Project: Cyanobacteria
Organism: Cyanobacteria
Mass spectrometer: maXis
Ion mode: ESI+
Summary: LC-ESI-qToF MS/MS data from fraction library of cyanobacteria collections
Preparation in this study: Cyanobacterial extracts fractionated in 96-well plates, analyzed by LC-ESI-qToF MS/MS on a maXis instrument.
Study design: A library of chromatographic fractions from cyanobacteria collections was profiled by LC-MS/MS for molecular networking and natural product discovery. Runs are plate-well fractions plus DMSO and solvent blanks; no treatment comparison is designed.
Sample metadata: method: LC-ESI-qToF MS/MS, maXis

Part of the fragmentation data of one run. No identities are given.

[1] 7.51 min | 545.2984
133.1025, 118
158.9968, 236
161.0280, 214
170.0344, 120
170.9930, 149
172.0527, 107
198.1308, 118
207.0790, 105
207.1267, 265
209.1096, 109
216.1342, 185
225.1394, 162
243.2613, 105
252.1502, 139
261.1855, 130
282.1548, 103
283.1282, 103
303.2267, 147
341.2277, 147
353.3078, 109
359.2466, 133
394.2841, 999
394.4268, 111
394.7863, 578
394.9064, 198
395.2832, 378
403.2861, 195
505.3793, 120

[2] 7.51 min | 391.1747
115.0397, 297
128.0100, 274
131.0809, 291
132.0645, 280
134.0201, 268
149.0205, 440
159.0044, 268
164.0646, 303
167.0832, 387
205.0938, 285
225.1434, 268
238.9975, 345
239.1328, 297
262.1736, 416
267.1696, 297
273.1539, 999
273.2915, 268
282.1559, 892
291.1628, 416
305.2184, 381
315.2202, 285
324.1461, 268
339.2825, 375
342.1787, 375
347.1888, 481
350.2774, 333
372.2671, 315
389.2463, 488

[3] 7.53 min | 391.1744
97.1041, 283
104.0109, 231
115.0377, 999
132.0301, 375
132.0621, 214
133.0435, 283
149.0167, 306
163.0896, 248
165.0853, 260
166.0634, 231
167.0263, 219
170.0253, 248
170.9953, 271
189.0028, 237
206.1548, 271
216.1436, 300
261.1496, 289
273.1582, 271
282.1473, 294
291.1385, 335
291.1653, 266
346.2738, 271
350.2469, 225
371.2306, 346
379.1469, 260
388.2554, 248
389.1852, 381
389.2620, 300

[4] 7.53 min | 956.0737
216.1319, 32
252.1449, 45
273.1516, 175
282.1586, 166
291.1666, 37
394.2814, 999
394.3592, 30
394.4119, 44
394.7853, 545
395.2859, 174
395.7858, 67
395.8203, 29
403.2854, 93
403.7930, 63
414.7884, 27
581.0275, 39
581.4343, 709
581.9359, 570
582.4341, 370
582.9465, 93
583.4236, 29
587.2325, 40
768.5848, 198
769.0859, 109
769.5786, 31
770.0941, 48
770.1417, 41
771.0806, 35

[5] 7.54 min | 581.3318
106.0725, 90
140.0262, 93
152.0187, 161
153.0516, 87
161.0253, 261
170.0267, 136
170.9978, 135
207.1309, 89
209.1423, 98
216.1358, 493
225.1409, 252
234.1454, 141
237.1388, 87
252.1432, 95
273.1490, 121
284.1428, 144
352.2641, 95
353.2372, 92
394.2816, 999
394.4004, 90
394.7818, 463
395.2903, 123
395.7926, 87
403.2919, 247
403.7834, 133
578.2822, 135
578.3949, 93
579.3427, 416

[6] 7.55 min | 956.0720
210.1853, 47
273.1498, 70
274.1511, 57
279.2171, 48
282.1573, 52
391.2759, 49
394.2795, 999
394.4112, 84
394.7837, 260
394.8315, 49
394.9053, 78
395.7899, 93
399.7998, 49
403.2850, 164
403.7851, 70
452.2790, 58
522.2367, 47
581.4330, 544
581.9351, 380
582.4365, 167
582.9329, 107
583.4463, 56
583.9287, 74
590.2220, 64
768.5822, 92
769.0827, 55
769.5804, 119
844.4714, 55

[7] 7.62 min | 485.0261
150.0901, 235
175.1486, 225
192.9431, 225
201.1065, 235
217.8936, 200
223.0639, 300
227.0369, 205
275.1031, 285
283.1143, 215
287.1495, 240
299.0744, 255
303.1219, 195
308.0192, 200
317.2826, 250
318.1764, 235
337.2325, 210
363.2916, 205
366.1606, 265
384.1730, 215
401.2138, 230
420.2706, 205
443.1644, 195
461.7224, 210
465.3152, 310
482.2546, 205
482.5262, 230
483.2208, 225
483.3306, 999

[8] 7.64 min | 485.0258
103.0493, 551
135.0839, 793
203.0640, 505
207.0301, 999
215.0477, 517
223.0658, 482
225.0327, 528
239.1294, 505
281.0458, 494
283.0475, 459
284.0468, 517
299.0779, 528
299.6883, 620
301.0608, 459
302.0559, 551
303.1740, 551
312.3015, 528
317.1835, 459
345.2121, 494
422.1534, 517
432.2621, 574
442.2979, 643
444.8836, 666
465.1537, 724
482.2621, 643
482.5191, 689
483.2571, 482
483.3184, 689

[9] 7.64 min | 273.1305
101.0613, 206
103.0755, 378
144.0267, 176
145.0746, 155
151.0644, 239
158.9565, 151
159.1397, 155
195.0356, 185
201.0558, 189
211.2069, 151
212.2135, 168
214.8643, 151
219.0600, 147
227.1989, 164
229.2142, 403
230.2187, 999
231.1328, 155
231.2161, 386
232.2215, 206
237.1428, 160
252.0439, 248
253.1729, 168
267.1616, 151
271.0769, 298
271.1191, 185
271.2391, 189

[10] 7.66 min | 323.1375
94.0444, 532
105.0607, 545
131.1035, 558
145.0626, 506
148.0035, 584
152.1546, 610
189.0905, 558
199.1362, 519
221.0803, 571
241.1181, 675
247.1213, 506
267.1721, 636
267.2266, 752
278.1778, 752
279.2308, 519
280.2292, 558
283.1378, 610
285.1469, 636
285.2780, 999
301.1402, 584
303.2883, 843
304.3808, 726
305.2875, 571
320.2455, 636
321.1761, 713
321.2075, 506
321.2413, 778
321.2932, 545

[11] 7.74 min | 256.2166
115.1360, 876
144.9547, 859
147.1140, 911
156.0374, 719
158.9289, 999
164.9832, 684
176.9571, 631
196.9158, 648
196.9660, 824
201.1320, 876
210.9940, 806
215.0744, 701
236.1051, 806
240.0749, 824
240.9822, 911
254.0587, 701
254.1045, 841
254.2441, 614

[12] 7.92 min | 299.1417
107.0815, 333
129.0862, 410
139.1146, 452
153.1259, 324
158.9919, 350
161.1014, 452
182.1592, 376
195.1666, 350
219.2122, 871
220.2153, 393
232.9700, 324
233.1492, 341
237.1157, 359
237.2198, 341
238.2197, 598
241.1063, 333
249.1497, 436
251.1976, 350
255.1528, 333
256.2325, 691
257.2421, 324
260.8513, 384
275.2490, 316
279.2114, 427
283.1702, 376
284.0398, 316
297.1624, 367
297.2413, 999
